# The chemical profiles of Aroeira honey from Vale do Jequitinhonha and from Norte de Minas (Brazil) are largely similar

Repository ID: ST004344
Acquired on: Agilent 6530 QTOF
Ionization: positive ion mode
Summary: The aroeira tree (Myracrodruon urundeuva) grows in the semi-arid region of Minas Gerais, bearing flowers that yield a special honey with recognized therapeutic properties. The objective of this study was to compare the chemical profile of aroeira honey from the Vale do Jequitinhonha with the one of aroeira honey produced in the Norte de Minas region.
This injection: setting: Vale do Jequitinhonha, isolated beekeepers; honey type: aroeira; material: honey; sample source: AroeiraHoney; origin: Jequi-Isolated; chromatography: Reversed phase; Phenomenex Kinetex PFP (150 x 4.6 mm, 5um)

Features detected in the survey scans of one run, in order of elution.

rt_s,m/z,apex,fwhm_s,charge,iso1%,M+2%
397,569.115,1.3e3,4,-,-,-
397,752.145,1.2e3,7,-,-,-
397,293.178,1.2e3,7,-,-,-
397,1104.244,1.1e3,6,-,-,-
397,451.111,1.1e3,4,-,-,-
397,332.111,4.7e3,10,1,31,-
397,385.084,3.2e3,3,1,30,30
397,255.982,3.1e3,5,-,-,-
397,528.145,2.6e3,8,-,-,-
397,701.213,2.5e3,4,1,46,-
397,407.067,2.1e3,2,-,-,-
397,264.055,1.8e3,13,-,-,-
397,539.159,1.7e3,4,-,-,-
397,499.164,1.7e3,6,1,32,-
397,299.115,1.6e3,8,-,-,-
397,547.139,1.6e3,5,-,-,-
397,723.194,1.5e3,4,1,43,-
397,387.162,1.5e3,6,-,-,-
397,554.149,1.4e3,7,-,-,-
397,391.285,1.4e3,13,-,-,-
397,317.982,1.3e3,5,-,-,-
397,234.061,1.2e3,6,-,-,-
397,679.231,1.2e3,10,-,-,-
397,167.034,1.1e3,7,-,-,-
397,331.099,1.1e3,6,-,-,-
397,375.123,1.1e3,7,-,-,-
398,520.204,4.1e3,4,1,34,-
398,188.068,3.7e3,5,-,-,-
398,518.212,3.1e3,4,1,40,-
398,391.095,2.2e3,4,-,-,-
398,250.040,2.0e3,8,-,-,-
398,101.039,1.7e3,6,-,-,-
398,556.171,1.5e3,4,-,-,-
398,517.179,1.4e3,5,-,-,-
398,572.142,1.2e3,3,-,-,-
398,473.124,1.1e3,14,-,-,-
398,302.010,3.0e3,5,-,-,-
398,339.104,2.4e3,8,-,-,-
398,117.058,1.8e3,8,-,-,-
398,373.105,1.7e3,7,-,-,-
398,467.086,1.5e3,6,-,-,-
398,542.184,1.2e3,4,-,-,-
398,734.186,1.2e3,4,-,-,-
398,493.199,1.1e3,7,-,-,-
398,730.159,1.1e3,8,-,-,-
399,121.026,2.0e3,4,-,-,-
399,553.146,1.7e3,5,-,-,-
399,274.110,1.3e3,10,-,-,-
399,331.146,1.3e3,8,-,-,-
399,162.072,1.1e3,6,-,-,-
399,392.096,1.9e3,6,-,-,-
399,112.039,1.1e3,19,-,-,-
400,233.132,1.5e3,5,-,-,-
400,279.159,1.2e3,10,-,-,-
400,276.054,1.9e3,7,-,-,-
401,406.110,1.5e3,5,-,-,-
401,342.107,1.3e3,4,-,-,-
401,156.078,1.2e3,18,-,-,-
401,454.170,1.1e3,9,-,-,-
401,321.141,4.7e3,3,-,-,-
402,110.071,2.6e3,5,-,-,-
402,245.079,1.2e3,6,-,-,-
402,116.930,1.1e3,4,-,-,-
404,202.106,2.3e3,5,-,-,-
404,184.096,1.7e3,4,-,-,-
404,220.118,4.7e3,4,-,-,-
404,202.108,2.1e3,6,-,-,-
405,104.106,1.1e3,4,-,-,-
405,162.091,1.9e3,4,-,-,-
405,141.001,1.6e3,5,-,-,-
405,333.101,1.3e3,5,-,-,-
405,138.964,1.2e3,14,-,-,-
405,349.177,1.2e3,4,-,-,-
406,393.202,2.7e3,4,-,-,-
406,302.144,4.0e3,9,-,-,-
406,102.944,1.2e3,7,-,-,-
407,113.964,2.3e3,37,-,-,-
407,445.792,1.1e3,7,-,-,-
407,428.191,2.0e3,6,-,-,-
408,409.162,1.8e3,4,-,-,-
408,140.956,1.3e3,21,-,-,-
408,137.963,1.3e3,15,-,-,-
408,468.185,1.2e3,11,-,-,-
408,150.089,1.1e3,4,-,-,-
408,175.919,1.3e3,7,-,-,-
408,154.976,1.2e3,7,-,-,-
409,409.158,1.7e3,7,-,-,-
409,121.064,3.2e3,6,-,-,-
409,178.123,1.2e3,17,-,-,-
410,256.107,2.8e3,4,-,-,-
410,342.107,2.5e3,4,-,-,-
410,315.158,1.3e3,12,-,-,-
410,105.033,1.1e3,19,-,-,-
410,449.116,1.1e3,6,-,-,-
410,230.129,3.8e3,4,-,-,-
410,395.182,3.7e3,4,-,-,-
410,274.120,2.9e3,5,-,-,-
410,417.164,1.7e3,2,-,-,-
411,125.024,2.7e3,5,-,-,-
411,258.123,1.8e3,5,-,-,-
